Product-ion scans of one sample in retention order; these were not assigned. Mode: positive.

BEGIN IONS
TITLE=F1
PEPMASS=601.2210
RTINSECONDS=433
89.063 1
133.090 2
149.064 1
163.079 1
177.117 1
233.085 21
234.088 3
261.118 2
365.146 3
381.105 25
382.110 5
479.182 14
480.186 4
599.374 1
601.221 100
END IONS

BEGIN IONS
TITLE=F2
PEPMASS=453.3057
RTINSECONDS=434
89.062 5
105.039 3
133.091 7
134.094 3
149.012 3
149.061 3
161.068 4
177.064 4
195.070 4
207.064 6
233.049 3
251.067 3
251.090 3
259.094 3
277.103 6
428.299 3
428.788 3
450.300 33
450.796 24
451.292 11
451.801 4
453.306 100
END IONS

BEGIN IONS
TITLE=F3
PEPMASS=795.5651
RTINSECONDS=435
133.090 1
792.487 1
792.612 1
793.487 1
793.552 1
795.565 100
END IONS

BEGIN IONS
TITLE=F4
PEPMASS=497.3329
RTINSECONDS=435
89.063 4
102.073 1
133.090 3
177.114 3
207.061 2
233.074 1
241.224 2
261.115 4
267.061 2
277.098 1
285.076 1
419.225 2
472.305 2
494.326 14
494.827 10
495.321 6
497.333 100
END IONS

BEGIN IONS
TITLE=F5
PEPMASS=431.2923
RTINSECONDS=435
89.064 5
133.089 5
251.087 4
277.108 3
428.282 23
428.786 25
429.330 100
431.291 27
END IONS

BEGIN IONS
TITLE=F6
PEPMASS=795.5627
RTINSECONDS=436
133.089 1
793.544 1
795.563 100
END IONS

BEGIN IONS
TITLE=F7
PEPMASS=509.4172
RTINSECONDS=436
89.063 7
133.089 12
177.114 4
507.341 100
END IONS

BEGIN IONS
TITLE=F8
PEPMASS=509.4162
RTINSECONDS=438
85.104 5
89.062 20
133.088 27
134.092 4
177.116 11
327.211 4
507.340 100
END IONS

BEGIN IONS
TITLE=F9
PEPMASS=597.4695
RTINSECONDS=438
71.088 8
85.105 13
89.062 64
90.064 7
99.118 8
127.151 9
133.088 100
149.061 24
150.066 9
163.078 12
175.102 6
177.116 47
233.086 30
261.227 7
362.239 6
371.239 6
381.104 46
407.067 15
415.263 8
479.175 29
595.292 7
595.393 74
END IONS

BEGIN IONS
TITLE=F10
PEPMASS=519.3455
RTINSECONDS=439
516.333 4
517.383 100
519.344 39
END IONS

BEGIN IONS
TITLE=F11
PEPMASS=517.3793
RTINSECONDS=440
89.062 1
133.088 2
166.094 1
177.111 1
514.325 2
514.827 1
515.336 1
515.365 1
517.383 100
END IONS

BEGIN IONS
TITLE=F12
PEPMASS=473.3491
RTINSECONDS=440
89.062 1
133.089 2
144.081 1
177.114 1
233.075 1
251.081 1
261.114 1
277.102 1
318.212 1
450.289 1
471.314 1
473.355 100
END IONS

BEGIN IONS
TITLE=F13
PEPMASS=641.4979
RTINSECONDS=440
85.103 10
89.064 40
113.136 5
121.065 5
133.089 100
134.090 7
175.099 4
177.116 34
183.214 9
221.142 7
265.169 5
337.108 5
417.268 4
459.279 4
575.425 5
592.403 4
638.385 15
638.440 6
638.884 12
639.421 31
639.890 5
641.495 5
END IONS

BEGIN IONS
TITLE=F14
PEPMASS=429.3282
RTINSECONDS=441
89.062 2
121.104 1
133.088 1
159.116 1
197.014 1
207.056 1
215.025 1
233.074 1
251.082 2
318.213 1
406.267 1
406.764 1
429.328 100
END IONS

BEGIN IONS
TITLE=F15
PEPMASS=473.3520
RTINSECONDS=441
59.052 1
89.062 2
102.070 1
117.094 1
133.088 3
175.134 1
177.118 1
251.084 1
261.114 1
271.135 1
289.171 1
450.298 1
471.296 1
471.342 1
473.355 100
END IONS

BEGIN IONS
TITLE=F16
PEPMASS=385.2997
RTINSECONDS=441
89.064 1
161.068 1
207.058 2
225.063 1
227.109 1
233.076 2
251.086 3
277.102 2
321.128 1
340.227 1
362.242 1
362.735 1
365.158 1
385.300 100
END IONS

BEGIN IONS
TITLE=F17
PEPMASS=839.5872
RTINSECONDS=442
133.088 1
177.115 1
836.634 1
837.571 2
839.588 100
END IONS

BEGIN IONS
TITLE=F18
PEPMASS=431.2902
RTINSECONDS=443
89.063 3
428.281 13
428.781 14
429.328 100
431.290 20
END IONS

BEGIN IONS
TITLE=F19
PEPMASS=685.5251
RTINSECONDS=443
85.104 13
89.062 50
113.136 17
117.093 6
131.073 7
133.088 100
134.097 6
177.116 43
183.213 10
184.221 6
221.142 18
227.242 6
309.195 7
315.296 7
362.239 6
503.317 7
619.456 8
651.384 5
682.413 8
682.914 6
683.441 12
685.521 6
END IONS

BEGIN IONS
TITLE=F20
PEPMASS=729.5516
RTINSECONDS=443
71.088 6
85.104 18
87.046 8
89.062 40
99.122 5
113.137 13
117.091 9
127.151 7
131.074 9
133.088 100
161.121 9
177.116 52
178.121 6
183.212 11
221.141 16
265.165 5
271.271 6
315.297 6
663.483 9
726.462 6
726.942 7
727.461 12
END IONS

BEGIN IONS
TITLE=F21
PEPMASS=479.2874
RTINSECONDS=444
89.062 4
133.089 6
137.003 46
147.022 5
191.014 19
193.066 6
200.999 12
219.009 100
220.012 9
237.019 12
275.074 7
283.180 3
293.084 9
349.147 7
477.330 8
END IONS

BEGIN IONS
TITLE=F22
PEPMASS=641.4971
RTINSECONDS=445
89.062 7
133.088 15
177.116 6
325.205 100
326.209 16
327.212 3
337.112 70
338.116 14
END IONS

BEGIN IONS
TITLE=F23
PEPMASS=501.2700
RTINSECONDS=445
215.048 16
315.064 4
345.153 4
371.131 14
389.140 4
399.198 9
401.212 7
415.196 5
427.194 7
433.202 7
443.340 4
444.349 4
445.206 32
446.210 6
451.208 3
497.837 6
498.333 12
498.834 4
499.295 5
499.332 4
499.368 4
501.268 100
END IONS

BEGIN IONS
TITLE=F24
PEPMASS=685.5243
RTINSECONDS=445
85.103 12
89.062 31
113.135 5
117.093 6
127.152 11
131.074 5
133.089 100
175.101 7
177.116 50
183.215 19
184.219 5
221.144 9
227.244 5
271.268 6
355.289 8
445.247 7
503.319 5
619.458 6
682.442 7
682.923 8
683.406 7
683.448 7
END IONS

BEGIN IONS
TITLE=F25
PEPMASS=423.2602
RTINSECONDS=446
134.986 10
152.998 41
162.983 30
180.993 100
181.998 5
199.004 14
237.057 5
END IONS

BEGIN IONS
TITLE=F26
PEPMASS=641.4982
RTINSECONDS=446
85.104 5
89.062 19
133.089 33
177.116 15
183.215 4
325.205 100
326.209 17
327.211 4
337.112 64
338.114 11
428.281 5
END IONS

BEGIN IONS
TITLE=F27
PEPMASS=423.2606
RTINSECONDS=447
134.987 13
152.998 46
162.982 34
180.993 100
181.997 5
199.004 15
237.057 4
END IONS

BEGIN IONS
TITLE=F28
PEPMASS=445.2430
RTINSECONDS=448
179.072 12
259.040 11
315.103 13
333.115 9
343.172 4
389.178 20
390.182 3
443.344 100
445.242 40
END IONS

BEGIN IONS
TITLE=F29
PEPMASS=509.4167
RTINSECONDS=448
71.088 8
85.103 8
89.062 43
133.089 49
177.117 20
180.992 6
183.217 7
274.185 5
285.048 5
296.198 100
296.701 29
297.205 6
341.114 6
367.091 22
385.104 10
397.173 5
423.159 5
441.167 18
442.174 5
459.176 7
507.215 5
507.320 13
END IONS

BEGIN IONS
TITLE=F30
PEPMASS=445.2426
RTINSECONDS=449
179.072 5
259.039 5
315.104 5
333.114 4
389.179 8
443.344 100
445.243 16
END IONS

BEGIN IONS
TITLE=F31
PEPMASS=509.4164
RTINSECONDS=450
71.091 7
85.104 12
89.063 59
133.089 100
134.092 8
177.115 26
180.996 7
251.082 7
283.035 7
283.173 7
285.045 14
296.198 84
296.700 30
327.207 13
339.093 11
367.091 21
369.182 8
397.175 11
441.160 18
459.175 7
507.207 6
507.324 18
END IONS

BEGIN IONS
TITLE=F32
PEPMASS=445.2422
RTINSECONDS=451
179.071 3
315.104 3
389.178 5
443.344 100
445.242 10
END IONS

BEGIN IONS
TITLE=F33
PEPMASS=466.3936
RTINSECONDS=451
85.107 6
89.063 49
113.134 6
133.089 55
134.093 7
153.000 21
162.983 20
177.115 19
180.994 100
181.997 7
199.006 20
221.143 6
237.060 17
252.170 18
255.071 5
283.182 7
293.119 7
311.133 6
END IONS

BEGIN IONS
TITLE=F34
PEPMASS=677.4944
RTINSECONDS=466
337.111 37
338.113 8
365.142 80
366.148 17
677.493 100
END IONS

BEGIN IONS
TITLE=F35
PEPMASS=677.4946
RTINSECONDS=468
337.112 49
338.115 7
365.143 100
366.147 16
677.495 97
END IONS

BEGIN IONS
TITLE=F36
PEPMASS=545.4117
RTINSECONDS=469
233.086 1
268.136 1
337.110 12
338.115 2
543.319 1
543.357 1
543.391 1
545.413 100
END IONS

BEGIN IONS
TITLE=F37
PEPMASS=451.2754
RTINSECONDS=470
205.161 4
233.157 3
395.212 11
448.281 4
449.281 4
451.276 100
END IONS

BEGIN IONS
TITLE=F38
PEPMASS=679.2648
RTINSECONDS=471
337.111 49
338.114 9
365.143 100
366.146 21
677.493 49
END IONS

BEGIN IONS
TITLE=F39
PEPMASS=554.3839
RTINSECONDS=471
133.091 2
175.138 1
261.110 1
337.110 3
551.373 4
551.870 3
552.374 2
554.382 100
END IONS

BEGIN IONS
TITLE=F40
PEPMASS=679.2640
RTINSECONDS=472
337.111 49
338.116 11
365.143 100
366.147 21
367.148 4
677.494 60
END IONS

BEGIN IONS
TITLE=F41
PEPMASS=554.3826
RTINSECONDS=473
551.367 4
551.879 2
552.369 1
554.382 100
END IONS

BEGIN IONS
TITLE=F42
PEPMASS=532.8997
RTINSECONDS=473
87.048 5
117.097 9
157.124 6
175.137 9
530.339 5
531.396 100
END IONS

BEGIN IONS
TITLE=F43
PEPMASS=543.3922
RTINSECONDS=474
59.054 14
117.094 20
133.091 11
175.137 27
233.080 11
255.163 15
313.198 12
331.213 9
332.223 10
337.111 100
338.107 15
371.254 16
389.259 24
429.296 16
447.297 21
448.310 18
505.342 20
543.390 11
END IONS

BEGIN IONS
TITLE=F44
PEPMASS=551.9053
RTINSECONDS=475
175.139 11
310.195 10
337.114 16
347.181 13
548.876 9
549.292 9
549.385 100
550.388 34
END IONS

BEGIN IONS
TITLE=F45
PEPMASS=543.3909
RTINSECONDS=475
89.063 12
99.084 20
117.092 15
133.088 19
175.133 12
233.079 22
313.204 13
331.213 13
337.111 100
338.111 16
371.246 12
389.259 32
447.300 26
505.350 22
541.321 9
END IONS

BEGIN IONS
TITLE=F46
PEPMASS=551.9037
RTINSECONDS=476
339.116 9
385.184 8
548.871 9
549.302 7
549.389 100
550.392 32
END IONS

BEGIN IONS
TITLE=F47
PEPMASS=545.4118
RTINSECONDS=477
117.094 2
233.081 2
255.162 1
313.204 1
331.214 1
337.110 14
338.118 2
371.241 1
389.256 1
447.298 1
448.311 1
505.343 1
528.483 1
543.337 1
543.374 1
545.413 100
END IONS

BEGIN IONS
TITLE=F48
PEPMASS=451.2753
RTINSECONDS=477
449.311 100
451.272 15
END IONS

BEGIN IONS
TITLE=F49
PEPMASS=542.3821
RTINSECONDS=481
115.076 45
116.080 25
133.086 41
149.062 28
177.117 29
233.079 30
337.112 100
387.239 27
447.305 54
539.191 29
END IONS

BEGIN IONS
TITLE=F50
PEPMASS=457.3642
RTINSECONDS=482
121.104 3
145.103 2
149.136 4
173.124 2
187.150 3
188.159 2
189.133 2
215.150 3
359.751 2
403.353 3
404.342 3
419.345 2
420.338 2
421.353 23
422.357 12
437.352 8
438.354 2
439.362 13
440.364 4
455.360 57
457.358 100
END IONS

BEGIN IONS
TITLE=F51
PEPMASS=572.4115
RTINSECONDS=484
99.083 6
117.094 11
233.080 7
261.114 38
337.109 100
338.106 7
365.142 37
505.348 5
569.396 8
END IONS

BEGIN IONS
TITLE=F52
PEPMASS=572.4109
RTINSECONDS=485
115.076 6
117.091 19
233.083 6
261.114 53
263.059 5
337.062 5
337.108 100
338.111 10
365.140 28
366.150 7
389.263 8
447.307 6
487.335 5
505.337 5
563.372 6
569.375 15
569.422 8
END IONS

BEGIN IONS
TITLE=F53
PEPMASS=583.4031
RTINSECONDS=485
89.060 2
337.113 1
558.017 2
580.389 2
580.892 2
581.272 1
581.308 2
581.399 2
583.401 100
END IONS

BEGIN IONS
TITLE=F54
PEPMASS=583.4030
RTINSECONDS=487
117.091 1
267.156 1
337.115 1
389.256 1
558.027 3
580.393 2
580.891 2
581.307 1
581.400 1
583.403 100
END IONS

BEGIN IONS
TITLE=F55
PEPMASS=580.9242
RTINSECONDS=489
117.092 97
267.160 100
337.107 66
389.258 93
579.367 89
END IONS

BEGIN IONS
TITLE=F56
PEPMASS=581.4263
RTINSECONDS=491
152.997 6
162.980 7
180.992 46
199.003 9
216.992 7
219.008 8
235.003 28
237.054 7
244.988 22
262.999 100
264.001 8
275.071 4
281.011 3
291.068 6
319.063 16
347.134 4
375.127 5
393.138 5
449.199 10
450.203 3
END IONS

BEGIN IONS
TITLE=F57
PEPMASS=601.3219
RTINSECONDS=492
177.031 3
179.071 12
213.032 2
241.029 1
259.038 13
315.102 37
316.106 5
365.142 2
397.112 1
427.193 1
443.185 3
445.205 2
471.183 9
472.186 2
499.252 9
500.254 3
501.267 4
527.246 15
528.251 5
545.256 15
546.264 4
601.321 100
END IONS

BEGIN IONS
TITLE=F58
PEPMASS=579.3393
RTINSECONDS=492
152.997 8
162.981 7
180.992 46
199.004 8
216.993 8
219.009 10
235.004 38
237.056 9
244.988 22
262.999 100
264.003 10
281.011 4
291.068 4
293.120 4
319.062 15
337.076 3
375.128 6
393.138 6
449.204 8
END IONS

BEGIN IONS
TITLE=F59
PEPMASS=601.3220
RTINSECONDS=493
177.031 3
179.071 13
213.032 1
259.039 16
260.041 1
315.102 38
316.105 5
365.144 1
427.192 2
443.189 4
445.201 2
471.183 9
472.186 2
489.196 1
499.252 11
500.254 3
501.264 4
527.247 16
528.251 5
545.258 16
546.260 5
601.321 100
END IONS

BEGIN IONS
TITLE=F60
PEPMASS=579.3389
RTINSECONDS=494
152.998 7
162.981 6
180.992 42
199.003 8
216.994 8
219.009 8
235.004 30
237.056 7
244.989 17
262.999 100
264.004 9
281.009 4
291.068 4
293.119 4
319.064 15
375.127 5
393.137 6
449.201 8
END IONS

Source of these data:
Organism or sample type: Homo sapiens
MS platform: maXis
Preparation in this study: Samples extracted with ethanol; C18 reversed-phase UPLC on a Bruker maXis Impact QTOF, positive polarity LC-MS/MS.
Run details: material: skin swab; method: C18 RP-UPLC maXis Impact positive mode; clinical group: healthy late preterm infant
